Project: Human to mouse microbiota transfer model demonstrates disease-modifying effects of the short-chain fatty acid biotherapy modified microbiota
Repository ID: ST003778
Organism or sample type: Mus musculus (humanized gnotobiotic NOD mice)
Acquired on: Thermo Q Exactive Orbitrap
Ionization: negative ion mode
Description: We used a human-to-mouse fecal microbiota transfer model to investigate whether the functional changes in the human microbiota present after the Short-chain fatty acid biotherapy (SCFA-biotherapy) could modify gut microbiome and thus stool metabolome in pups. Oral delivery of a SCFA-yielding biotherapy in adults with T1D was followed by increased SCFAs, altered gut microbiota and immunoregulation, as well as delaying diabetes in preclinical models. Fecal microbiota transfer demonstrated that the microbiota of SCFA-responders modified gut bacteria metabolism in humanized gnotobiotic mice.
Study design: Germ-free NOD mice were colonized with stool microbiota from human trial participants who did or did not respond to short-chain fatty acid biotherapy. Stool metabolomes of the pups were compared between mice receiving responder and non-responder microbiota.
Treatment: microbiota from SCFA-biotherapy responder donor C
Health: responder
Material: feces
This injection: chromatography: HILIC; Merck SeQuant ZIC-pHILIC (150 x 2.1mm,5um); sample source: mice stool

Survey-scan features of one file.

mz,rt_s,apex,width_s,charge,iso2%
430.1565,869,4.7e5,14,-,-
998.3092,869,4.2e5,15,-,-
256.0937,870,6.8e5,24,-,-
187.0246,870,6.2e5,22,-,-
123.0613,870,5.6e5,17,-,-
336.0723,870,4.2e5,34,-,-
237.0614,871,9.5e5,55,-,-
166.0225,871,4.7e5,22,-,-
277.1400,871,3.6e5,19,-,-
258.1092,871,3.2e5,22,-,-
1064.3300,871,4.4e5,13,-,-
360.1218,871,3.8e5,16,-,-
267.0291,871,3.6e5,16,-,-
242.0780,871,3.3e5,22,-,-
368.1192,871,2.9e5,12,-,-
176.0440,872,6.3e5,15,-,-
298.1151,872,4.9e5,12,-,-
619.1048,872,3.4e5,17,-,-
288.0709,872,3.3e5,23,-,-
334.1256,873,6.1e5,15,-,-
221.0777,873,5.3e5,40,-,-
474.1813,873,3.0e5,17,-,-
416.1675,873,2.9e5,12,-,-
243.0620,874,1.3e6,24,-,-
261.0724,874,6.1e5,17,-,-
442.1195,874,4.5e5,15,-,-
998.8101,874,3.3e5,19,-,-
367.1050,875,1.4e6,21,-,-
238.0387,875,1.3e6,16,-,-
255.0508,875,1.2e6,26,-,-
205.0714,875,1.1e6,32,-,-
121.0293,875,1.1e6,21,-,-
269.0662,875,5.2e5,33,-,-
340.1509,875,4.8e5,10,-,-
381.0819,875,4.6e5,21,-,-
404.1775,875,4.6e5,17,-,-
183.0292,875,3.1e5,26,-,-
361.0898,875,2.9e5,13,-,-
228.1185,876,8.9e5,22,-,-
314.1009,876,7.5e5,25,-,-
225.0613,876,7.3e5,23,-,-
226.0830,876,5.8e5,15,-,-
425.1672,876,3.3e5,26,-,-
201.0384,877,1.1e6,68,-,-
248.0772,877,9.8e5,63,-,-
383.0998,877,3.4e5,24,-,-
360.0929,877,3.0e5,18,-,-
142.9961,877,3.0e5,23,-,-
314.1354,878,2.6e6,16,-,-
164.0715,878,1.8e6,20,-,-
146.0651,878,1.0e6,4,-,-
285.0284,878,7.6e5,17,-,-
311.0555,878,7.5e5,25,-,-
146.0298,878,7.3e5,8,-,-
501.1450,878,4.2e5,18,-,-
206.0666,878,4.2e5,19,-,-
452.1401,878,3.7e5,59,-,-
382.1007,878,3.7e5,14,-,-
416.1196,878,3.7e5,26,-,-
201.0595,878,3.6e5,23,-,-
275.0764,878,3.4e5,27,-,-
383.1564,878,3.2e5,17,-,-
1064.8291,878,3.1e5,12,-,-
216.0509,879,1.9e6,31,1,-
242.0516,879,1.7e6,24,-,-
270.0612,879,9.9e5,20,-,-
227.0228,879,5.1e5,16,-,-
309.1088,879,4.2e5,21,-,-
428.1411,879,3.2e5,33,-,-
139.0399,879,3.0e5,34,-,-
156.0664,879,2.9e5,36,-,-
278.0879,880,8.3e5,28,-,-
247.0459,880,6.5e5,29,-,-
260.0771,881,9.9e5,53,-,-
244.0821,881,8.4e5,18,-,-
210.0402,881,7.7e5,33,-,-
344.1104,881,5.4e5,15,-,-
414.1616,881,5.1e5,14,-,-
94.9804,881,2.7e6,5,-,-
187.1085,881,2.4e6,14,-,-
223.1086,881,1.6e6,13,-,-
225.0072,881,1.1e6,52,-,-
446.1774,881,4.8e5,19,-,-
279.0176,881,4.1e5,22,-,-
357.1774,881,3.9e5,18,-,-
289.0527,881,3.5e5,18,-,-
331.1624,881,3.4e5,20,-,-
324.0933,881,3.2e5,13,-,-
227.1039,882,4.4e5,16,-,-
246.0074,882,3.3e5,15,-,-
146.0281,883,1.2e6,11,-,-
299.0405,883,1.1e6,19,-,-
391.1352,883,9.8e5,21,1,-
202.0832,883,9.5e5,18,-,-
161.0559,883,7.3e5,16,-,-
259.0125,883,4.3e5,18,-,-
372.1157,883,3.6e5,17,-,-
277.0560,883,3.3e5,25,-,-
88.0402,884,2.4e6,7,-,-
317.0865,884,4.3e5,16,-,-
222.9914,885,7.7e5,15,-,-
501.0955,885,5.4e5,16,-,-
249.0970,885,5.0e5,36,-,-
132.0665,886,6.1e5,16,-,-
414.1263,886,6.1e5,20,-,-
325.0348,886,5.9e5,18,-,-
315.1317,886,5.1e5,28,-,-
213.0168,886,5.0e5,17,-,-
92.0474,886,4.3e5,15,-,-
333.7279,886,3.4e5,12,-,-
94.9804,887,2.8e6,5,-,-
259.0820,887,8.8e5,15,-,-
276.0723,887,8.8e5,33,-,-
201.0073,887,4.9e5,16,-,-
199.0611,888,6.6e5,26,-,-
394.1721,888,4.6e5,16,-,-
125.0008,888,3.6e5,19,-,-
397.1467,888,3.3e5,17,-,-
260.0888,888,3.2e5,32,-,-
267.0514,888,3.0e5,13,-,-
348.0915,889,2.2e6,33,1,-
271.0572,889,1.6e6,15,1,-
347.1218,889,9.6e5,15,-,-
235.0649,889,5.8e5,13,-,-
311.0982,889,4.0e5,7,-,-
137.0243,889,3.5e5,29,-,-
188.9862,889,3.0e5,39,-,-
343.1131,889,3.0e5,7,-,-
279.0720,889,2.9e5,25,-,-
171.1025,889,2.9e5,4,-,-
88.0402,890,3.0e6,12,-,-
202.0032,890,1.6e6,19,-,-
458.1479,890,8.5e5,21,-,-
146.0694,890,8.0e5,5,-,-
319.0660,890,6.4e5,16,-,-
182.0458,890,6.1e5,23,-,-
257.1252,890,6.1e5,15,-,-
186.0509,890,5.5e5,22,-,-
318.0820,890,4.8e5,17,-,-
249.0508,890,4.4e5,23,-,-
471.1818,890,4.2e5,15,-,-
356.1197,890,3.8e5,18,-,-
447.1731,890,3.5e5,27,-,-
209.0453,890,3.4e5,17,-,-
299.0788,890,3.3e5,16,-,-
222.0439,891,1.4e6,42,-,-
241.0354,891,1.3e6,18,-,-
361.1232,891,9.7e5,29,-,-
181.0139,891,7.8e5,23,-,-
231.0509,891,7.0e5,53,-,-
293.0989,891,5.9e5,12,-,-
331.0460,891,5.8e5,14,-,-
329.1097,891,5.7e5,15,-,-
488.1612,891,5.2e5,21,-,-
312.1197,891,4.9e5,17,-,-
280.0926,891,4.8e5,17,-,-
453.1710,891,3.4e5,15,-,-
146.0912,891,3.2e5,14,-,-
287.0768,891,2.8e6,34,1,-
232.0458,891,2.3e6,15,1,-
245.0775,891,1.7e6,15,-,-
244.0456,891,1.3e6,22,-,-
300.0486,891,1.0e6,15,-,-
290.0701,891,8.5e5,17,-,-
335.1457,891,7.6e5,15,-,-
270.1092,891,6.4e5,18,-,-
241.0021,891,5.3e5,17,-,-
153.0554,891,4.8e5,21,-,-
300.1390,891,4.3e5,18,-,-
354.1036,891,4.3e5,33,-,-
287.0344,891,3.8e5,17,-,-
227.0669,891,3.6e5,18,-,-
610.0942,891,3.3e5,15,-,-
244.0136,891,3.2e5,19,-,-
272.1248,891,2.9e5,28,-,-
152.0595,892,2.5e6,17,-,-
297.0826,892,2.0e6,16,-,-
301.0525,892,1.1e6,19,-,-
417.1608,892,4.0e5,52,-,-
248.0230,892,3.4e5,21,-,-
435.1134,892,3.4e5,32,-,-
280.0488,892,3.1e5,19,-,-
265.0829,893,1.5e6,18,-,-
147.0430,893,1.4e6,16,-,-
453.1021,893,1.2e6,9,-,-
186.0259,893,1.2e6,16,-,-
290.1007,893,7.2e5,24,-,-
316.0675,893,3.7e5,31,-,-
431.1758,893,3.4e5,77,-,-
384.0943,893,3.1e5,26,-,-
219.0614,893,2.9e5,16,-,-
246.0615,894,1.5e6,26,-,-
184.0014,894,1.2e6,17,-,-
415.1831,894,8.5e5,46,-,-
184.0614,894,8.4e5,15,-,-
228.0512,894,8.1e5,28,-,-
327.1132,894,7.7e5,27,-,-
208.0202,894,4.5e5,21,-,-
475.0835,894,3.2e5,7,-,-
177.0480,894,3.0e5,18,-,-
216.0595,894,2.9e5,15,-,-
178.0432,895,1.1e6,24,-,-
461.1875,895,5.6e5,26,-,-
290.0450,895,4.5e5,23,-,-
129.0192,895,4.5e5,30,-,-
337.0620,895,4.4e5,16,-,-
281.0325,895,2.9e5,9,-,-
94.9804,896,2.8e6,5,-,-
146.0362,896,1.9e6,20,-,-
224.0674,896,1.6e6,17,-,-
146.0201,896,5.6e5,8,-,-
236.0232,896,4.9e5,20,-,-
231.0616,896,4.7e5,20,-,-
310.0565,896,4.3e5,15,-,-
204.0876,896,4.1e5,15,-,-
150.0228,897,1.8e6,18,-,-
297.1452,897,3.5e5,20,-,-
389.1670,897,3.5e5,20,-,-
328.0314,897,3.4e5,15,-,-
340.1252,897,3.4e5,13,-,-
188.0676,897,3.1e5,15,-,-
146.0267,898,1.9e6,4,-,-
225.1241,898,3.3e5,26,-,-
219.0507,899,8.5e5,27,-,-
430.1930,899,3.9e5,14,-,-
306.1193,899,3.5e5,27,-,-
258.0611,899,3.4e5,33,-,-
277.1043,899,2.9e5,26,-,-
308.0983,900,1.5e6,19,-,-
273.0611,900,1.3e6,67,-,-
347.1568,900,5.7e5,16,-,-
355.1503,900,5.7e5,15,-,-
156.9817,900,2.9e5,20,-,-
290.0872,901,9.1e5,29,-,-
286.0592,901,5.9e5,29,-,-
280.1044,901,5.2e5,16,-,-
464.2147,901,5.1e5,11,-,-
296.1613,901,3.4e5,14,-,-
259.1182,901,3.0e5,10,-,-
303.0713,902,9.4e5,41,-,-
317.1476,902,6.7e5,17,-,-
188.1037,902,6.5e5,16,-,-
127.0511,902,6.0e5,14,-,-
344.1109,902,3.5e5,9,-,-
356.0981,902,3.2e5,35,-,-
519.1549,902,3.1e5,38,-,-
327.0931,902,2.9e6,16,1,-
124.0400,902,2.7e6,19,-,-
199.0246,902,1.1e6,23,-,-
146.0237,902,6.1e5,6,-,-
366.1052,902,5.7e5,18,-,-
95.0137,902,4.0e5,16,-,-
486.1130,902,3.9e5,15,-,-
205.0352,902,3.0e5,24,-,-
247.0933,903,1.3e6,26,-,-
152.0724,903,1.1e6,12,-,-
229.0350,903,8.6e5,25,-,-
302.0550,903,8.5e5,16,-,-
167.0436,903,6.7e5,9,-,-
342.1116,903,3.3e5,15,-,-
156.0300,903,3.0e5,29,-,-
94.9804,904,2.7e6,4,-,-
325.1249,904,1.6e6,9,-,-
196.0612,904,9.1e5,21,-,-
266.0885,904,8.4e5,17,-,-
144.0776,904,7.2e5,14,-,-
173.0928,904,4.7e5,16,-,-
442.1198,904,4.5e5,17,-,-
155.0349,904,4.3e5,63,-,-
272.1445,904,4.0e5,26,-,-
240.0044,904,3.0e5,8,-,-
141.0167,905,1.8e6,21,-,-
381.1018,905,9.6e5,14,-,-
87.0084,905,7.3e5,26,-,-
274.0557,905,6.2e5,25,-,-
85.0292,905,5.2e5,13,-,-
125.0242,905,5.2e5,55,-,-
321.0785,905,3.8e5,19,-,-
160.0613,906,2.2e6,17,-,-
405.1146,906,1.4e6,18,-,-
207.0508,906,8.4e5,36,-,-
153.0165,906,8.2e5,16,-,-
373.1589,906,5.9e5,16,-,-
388.1464,906,4.7e5,16,-,-
240.0183,906,4.5e5,20,-,-
240.0907,906,4.2e5,8,-,-
245.0284,906,4.2e5,51,-,-
404.1670,906,4.2e5,26,-,-
181.0603,906,4.2e5,13,-,-
341.1089,907,1.7e6,26,-,-
149.0452,907,1.4e6,49,-,-
191.0559,907,1.4e6,28,-,-
301.0788,907,4.1e5,19,-,-
423.1195,907,3.2e5,19,-,-
286.0786,907,3.1e5,51,-,-
520.1726,907,2.9e5,12,-,-
262.0928,908,6.4e5,17,-,-
498.1933,908,4.5e5,11,-,-
283.1048,908,3.8e5,18,-,-
180.0593,909,1.7e6,25,-,-
340.1115,909,9.5e5,16,-,-
332.1461,909,8.8e5,28,-,-
141.0043,909,6.8e5,20,-,-
310.0688,909,6.6e5,18,1,-
371.1568,909,6.1e5,11,-,-
371.1201,909,3.6e5,35,-,-
162.0408,909,3.4e5,11,-,-
528.1944,909,3.4e5,32,-,-
263.0752,909,3.2e5,20,-,-
241.0939,910,1.4e6,14,-,-
357.1414,910,1.1e6,20,1,-
245.0663,910,8.2e5,24,-,-
216.0359,910,5.6e5,16,-,-
261.0603,910,4.3e5,27,-,-
269.0882,910,4.1e5,15,-,-
291.1196,910,3.6e5,38,-,-
313.1512,910,3.6e5,16,-,-
236.0774,911,7.5e5,21,-,-
243.0177,911,5.8e5,60,-,-
162.0488,911,5.7e5,19,-,-
378.1028,911,4.0e5,16,-,-
306.0825,911,3.5e5,17,-,-
423.0595,911,2.9e5,24,-,-
312.0936,912,1.1e6,15,-,-
338.0877,912,8.5e5,14,-,-
132.0384,912,5.4e5,14,-,-
158.0456,912,5.0e5,23,-,-
374.1687,912,1.2e6,16,-,-
239.0669,912,7.0e5,17,-,-
284.0445,912,5.7e5,25,-,-
352.9966,912,3.6e5,13,-,-
115.0035,913,1.6e6,18,-,-
451.1673,913,6.8e5,12,-,-
218.0303,913,4.6e5,13,-,-
351.0700,913,3.9e5,11,-,-
486.1837,914,3.5e5,18,-,-
331.1266,914,3.3e5,19,-,-
114.0195,915,6.5e5,14,-,-
286.0926,915,5.1e5,28,-,-
287.0511,915,3.9e5,14,-,-
266.0771,915,3.6e5,16,-,-
474.1459,915,3.5e5,28,-,-
459.1733,915,3.4e5,50,-,-
154.0120,916,2.7e6,15,1,-
189.0403,916,6.7e5,23,-,-
387.1154,916,6.1e5,42,-,-
187.9875,916,5.5e5,14,-,-
401.1190,916,4.7e5,29,-,-
275.0766,916,3.8e5,21,-,-
444.1343,916,3.4e5,20,-,-
275.0346,916,3.2e5,21,-,-
216.0124,916,2.9e5,15,-,-
213.0403,917,5.7e5,31,-,-
334.0759,917,5.0e5,22,-,-
132.0137,917,4.4e5,6,-,-
190.0719,917,3.8e5,14,-,-
132.0492,917,3.3e5,6,-,-
291.0177,917,3.3e5,22,-,-
268.0487,917,2.9e5,22,-,-
229.0463,918,1.1e6,16,-,-
169.9859,918,7.1e5,14,-,-
185.0454,918,6.4e5,17,-,-
187.0247,918,4.9e5,24,-,-
132.0196,918,4.0e5,12,-,-
193.0174,918,3.1e5,23,-,-
159.0297,919,1.8e6,20,-,-
329.1108,919,8.0e5,14,-,-
289.1403,919,7.4e5,30,-,-
243.0983,919,3.9e5,22,-,-
253.0021,919,3.3e5,14,-,-
142.0508,920,2.3e6,27,1,-
274.1402,920,4.3e5,12,-,-
398.0756,920,3.3e5,16,-,-
334.0331,920,3.1e5,13,-,-
282.0645,921,7.4e5,15,-,-
157.0140,921,5.2e5,19,-,-
190.0508,921,5.2e5,27,-,-
443.1437,921,4.5e5,12,-,-
174.0232,921,4.0e5,18,-,-
486.5915,921,3.2e5,17,-,-
230.0303,922,2.2e6,14,-,-
202.0354,922,1.1e6,24,-,-
458.1409,922,1.1e6,19,1,-
198.0406,922,5.9e5,17,-,-
115.0399,922,5.3e5,23,-,-
281.0334,922,4.6e5,16,-,-
203.0671,923,2.6e6,18,-,-
246.0439,923,2.5e6,21,-,-
336.0932,923,1.7e6,32,-,-
185.0565,923,6.7e5,18,-,-
200.0675,923,6.0e5,16,-,-
137.0536,923,7.1e5,13,-,-
486.0904,923,6.4e5,16,-,-
430.1527,923,4.3e5,13,-,-
408.0960,923,3.9e5,13,-,-
217.0827,924,2.2e6,19,1,-
90.9712,924,1.4e6,72,-,-
323.0277,924,6.2e5,15,-,-
232.0823,924,3.5e5,14,-,-
307.1512,924,3.3e5,19,-,-
